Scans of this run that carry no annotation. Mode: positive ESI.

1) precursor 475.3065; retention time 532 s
475.306 | 100; 473.346 | 18; 133.085 | 5; 177.113 | 5; 377.214 | 4; 333.191 | 3; 289.164 | 3; 472.798 | 3; 282.278 | 3; 166.093 | 3; 221.134 | 3; 437.231 | 2; 421.230 | 2; 144.078 | 2

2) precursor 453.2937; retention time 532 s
453.292 | 100; 144.075 | 8; 133.084 | 7; 450.280 | 6; 177.112 | 6; 184.076 | 5; 155.098 | 5; 377.216 | 4

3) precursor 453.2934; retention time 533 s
453.294 | 100; 133.086 | 6; 437.242 | 5; 377.212 | 5; 188.101 | 4; 333.189 | 4; 289.160 | 4; 450.285 | 3

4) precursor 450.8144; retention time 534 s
369.297 | 100; 177.112 | 69; 377.208 | 56; 133.086 | 36; 437.238 | 35; 144.075 | 33; 289.162 | 32; 370.297 | 30; 233.066 | 29; 221.143 | 22; 251.082 | 20

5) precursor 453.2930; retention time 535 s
453.293 | 100; 369.300 | 13; 370.303 | 12

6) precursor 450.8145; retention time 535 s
369.297 | 100; 370.299 | 26; 133.089 | 5; 371.305 | 4

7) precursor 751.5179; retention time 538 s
751.517 | 100; 751.398 | 1

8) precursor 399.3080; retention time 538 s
399.308 | 100; 311.293 | 11

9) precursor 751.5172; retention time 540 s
751.516 | 100

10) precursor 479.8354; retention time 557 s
133.084 | 100; 333.189 | 87; 289.162 | 67; 177.115 | 61; 144.076 | 56; 377.219 | 54; 391.201 | 49; 375.196 | 44

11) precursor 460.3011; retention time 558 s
460.301 | 100; 133.087 | 14; 377.217 | 8; 457.287 | 7; 289.157 | 7; 177.109 | 7

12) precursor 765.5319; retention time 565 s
765.532 | 100

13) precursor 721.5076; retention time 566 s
721.508 | 100

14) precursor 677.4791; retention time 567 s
677.482 | 100

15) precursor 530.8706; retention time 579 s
133.085 | 100; 333.187 | 69; 166.090 | 67; 177.113 | 64; 525.283 | 50; 377.216 | 48; 188.100 | 44; 144.076 | 43; 102.066 | 41; 221.142 | 38

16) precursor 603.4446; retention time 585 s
603.444 | 100

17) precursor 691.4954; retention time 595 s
691.495 | 100; 133.084 | 1

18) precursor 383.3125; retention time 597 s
383.313 | 100; 368.389 | 39; 338.375 | 22; 324.361 | 5

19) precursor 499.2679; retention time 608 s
499.267 | 100; 142.938 | 14; 419.311 | 4; 420.315 | 3; 497.342 | 3; 496.832 | 3

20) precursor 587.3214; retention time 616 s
587.319 | 100; 507.372 | 5

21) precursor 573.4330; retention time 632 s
573.433 | 100

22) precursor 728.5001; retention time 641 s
133.086 | 100; 377.219 | 57; 221.138 | 52; 177.112 | 52; 144.076 | 50; 728.500 | 36; 166.090 | 33; 265.170 | 26; 232.129 | 25; 210.117 | 25; 188.103 | 20

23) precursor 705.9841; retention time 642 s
177.112 | 100; 377.214 | 94; 166.088 | 86; 144.077 | 81; 133.087 | 77; 210.114 | 69; 265.164 | 63; 221.141 | 53; 657.365 | 46; 422.234 | 39; 697.459 | 39; 178.117 | 37; 333.196 | 37; 188.104 | 35

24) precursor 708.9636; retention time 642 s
708.965 | 100; 144.079 | 10; 177.113 | 9; 166.089 | 8; 133.086 | 7; 421.234 | 7; 331.177 | 5; 188.101 | 4; 333.183 | 4; 221.141 | 4

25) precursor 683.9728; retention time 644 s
133.087 | 100; 166.090 | 99; 144.079 | 92; 177.111 | 92; 377.220 | 74; 188.103 | 50; 102.065 | 47; 210.115 | 40; 124.081 | 38; 155.100 | 32; 134.087 | 29

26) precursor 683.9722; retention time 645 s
133.087 | 100; 166.089 | 80; 177.113 | 71; 144.077 | 71; 188.104 | 45; 333.182 | 36; 131.069 | 25; 289.162 | 25; 513.370 | 24; 377.212 | 23

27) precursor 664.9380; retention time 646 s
664.938 | 100; 144.078 | 12; 188.103 | 12; 133.085 | 10; 177.113 | 9; 166.090 | 7; 427.299 | 5; 377.214 | 5; 333.187 | 4

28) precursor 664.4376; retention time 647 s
664.436 | 100; 133.085 | 7; 377.213 | 6; 144.075 | 6; 177.114 | 5; 166.091 | 5; 421.244 | 5; 333.179 | 4; 178.114 | 3; 188.101 | 3; 311.287 | 3; 232.129 | 2

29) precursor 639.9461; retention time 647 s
177.112 | 100; 133.087 | 80; 144.074 | 56; 97.106 | 43; 333.188 | 41; 377.220 | 37; 188.105 | 36; 221.136 | 34

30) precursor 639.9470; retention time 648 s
133.085 | 100; 177.112 | 59; 144.076 | 45; 188.103 | 41; 166.090 | 36; 221.143 | 36; 178.115 | 28; 377.216 | 27; 419.222 | 27; 613.336 | 20; 283.179 | 19; 421.241 | 19; 124.083 | 18; 117.089 | 18

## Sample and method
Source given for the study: Homo sapiens
MS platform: maXis
Sample: health: no asthma; material: child mattress dust
Title: Mattress Dust
